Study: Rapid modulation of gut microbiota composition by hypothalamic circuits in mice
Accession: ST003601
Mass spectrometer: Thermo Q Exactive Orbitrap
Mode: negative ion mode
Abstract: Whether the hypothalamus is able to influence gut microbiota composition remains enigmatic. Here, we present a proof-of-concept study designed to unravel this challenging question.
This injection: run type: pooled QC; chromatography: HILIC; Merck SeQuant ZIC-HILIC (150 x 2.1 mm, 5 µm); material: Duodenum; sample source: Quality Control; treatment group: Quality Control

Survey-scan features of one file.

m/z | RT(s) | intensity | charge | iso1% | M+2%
183.0056 | 179 | 1.3e5 | - | - | -
122.0009 | 179 | 6.0e4 | - | - | -
556.2963 | 179 | 6.0e4 | - | - | -
91.0133 | 179 | 4.1e4 | - | - | -
149.0474 | 179 | 3.9e4 | - | - | -
452.3012 | 179 | 3.7e4 | - | - | -
371.2071 | 179 | 3.5e4 | - | - | -
91.0188 | 179 | 2.7e4 | - | - | -
162.0571 | 182 | 7.7e5 | - | - | -
343.0817 | 182 | 5.6e5 | - | - | -
193.0360 | 182 | 2.8e5 | - | - | -
133.9930 | 182 | 2.3e5 | - | - | -
197.9907 | 182 | 1.9e5 | - | - | -
359.0110 | 185 | 3.9e5 | - | - | -
110.9731 | 185 | 1.4e5 | - | - | -
79.9575 | 185 | 1.3e5 | - | - | -
110.9806 | 185 | 8.9e4 | - | - | -
479.1924 | 185 | 7.3e4 | - | - | -
318.9322 | 189 | 2.3e5 | - | - | -
303.0027 | 189 | 1.7e5 | - | - | -
112.9818 | 189 | 1.5e5 | - | - | -
624.2533 | 189 | 1.4e5 | - | - | -
95.9526 | 189 | 5.6e4 | - | - | -
126.9009 | 192 | 2.7e5 | - | - | -
485.1558 | 192 | 1.6e5 | - | - | -
224.8039 | 195 | 4.6e5 | - | - | -
226.8017 | 195 | 3.3e5 | - | - | -
112.9815 | 195 | 2.2e5 | - | - | -
79.9570 | 195 | 1.6e5 | - | - | -
136.9925 | 195 | 1.4e5 | - | - | -
433.2079 | 195 | 1.1e5 | - | - | -
373.1732 | 195 | 4.9e4 | - | - | -
119.0362 | 198 | 7.6e5 | - | - | -
128.3212 | 198 | 3.5e5 | - | - | -
122.9771 | 198 | 1.2e5 | - | - | -
390.1596 | 198 | 1.2e5 | - | - | -
139.0049 | 198 | 9.0e4 | - | - | -
527.2669 | 201 | 8.8e5 | - | - | -
528.2622 | 201 | 8.8e5 | 1 | 35 | -
531.2984 | 201 | 8.3e5 | - | - | -
194.0465 | 201 | 7.1e5 | - | - | -
245.9843 | 201 | 6.5e5 | - | - | -
378.1594 | 201 | 4.8e5 | 1 | 23 | -
124.5755 | 201 | 3.7e5 | - | - | -
296.9815 | 201 | 3.6e5 | - | - | -
133.0155 | 201 | 2.9e5 | - | - | -
218.9657 | 201 | 2.7e5 | - | - | -
308.1173 | 201 | 2.7e5 | - | - | -
334.1332 | 201 | 2.6e5 | - | - | -
554.3151 | 201 | 2.5e5 | - | - | -
134.8959 | 201 | 2.3e5 | - | - | -
529.2837 | 201 | 2.0e5 | - | - | -
154.9998 | 201 | 2.0e5 | - | - | -
547.2935 | 201 | 1.8e5 | - | - | -
79.9568 | 201 | 1.8e5 | - | - | -
155.8753 | 201 | 1.7e5 | - | - | -
80.9654 | 201 | 1.6e5 | - | - | -
265.1478 | 201 | 1.5e5 | - | - | -
294.1015 | 201 | 1.4e5 | - | - | -
82.9465 | 201 | 1.4e5 | - | - | -
508.3283 | 201 | 1.3e5 | - | - | -
84.0096 | 201 | 1.2e5 | - | - | -
404.1751 | 201 | 1.2e5 | - | - | -
310.9317 | 201 | 1.1e5 | - | - | -
100.0049 | 201 | 1.1e5 | - | - | -
360.1491 | 201 | 1.0e5 | - | - | -
112.9903 | 201 | 9.9e4 | - | - | -
325.1846 | 201 | 9.8e4 | - | - | -
191.9948 | 201 | 8.0e4 | - | - | -
167.0360 | 201 | 7.5e4 | - | - | -
174.0239 | 201 | 6.6e4 | - | - | -
247.0031 | 205 | 9.2e5 | - | - | -
132.8691 | 205 | 8.3e5 | - | - | -
214.0186 | 205 | 5.9e5 | - | - | -
695.4681 | 205 | 3.3e5 | 1 | 50 | -
339.0547 | 205 | 3.2e5 | - | - | -
262.0678 | 205 | 2.8e5 | - | - | -
723.4984 | 205 | 2.5e5 | - | - | -
231.9319 | 205 | 2.3e5 | - | - | -
241.0125 | 205 | 2.2e5 | - | - | -
159.0310 | 205 | 2.0e5 | - | - | -
218.0133 | 205 | 1.6e5 | - | - | -
318.1127 | 205 | 1.5e5 | - | - | -
406.1545 | 205 | 1.4e5 | - | - | -
445.2089 | 205 | 1.2e5 | - | - | -
118.9054 | 205 | 1.1e5 | - | - | -
225.0444 | 205 | 1.1e5 | - | - | -
116.9085 | 205 | 9.1e4 | - | - | -
221.0132 | 205 | 7.2e4 | - | - | -
137.9765 | 205 | 4.8e4 | - | - | -
136.9716 | 205 | 4.4e4 | - | - | -
467.1922 | 208 | 8.2e5 | 1 | 24 | -
226.9969 | 208 | 6.9e5 | - | - | -
251.0521 | 208 | 3.0e5 | - | - | -
182.9979 | 208 | 2.9e5 | - | - | -
218.9974 | 208 | 2.3e5 | - | - | -
196.0081 | 208 | 2.3e5 | - | - | -
238.0215 | 208 | 1.8e5 | - | - | -
167.0394 | 208 | 1.2e5 | - | - | -
379.2131 | 208 | 5.8e4 | - | - | -
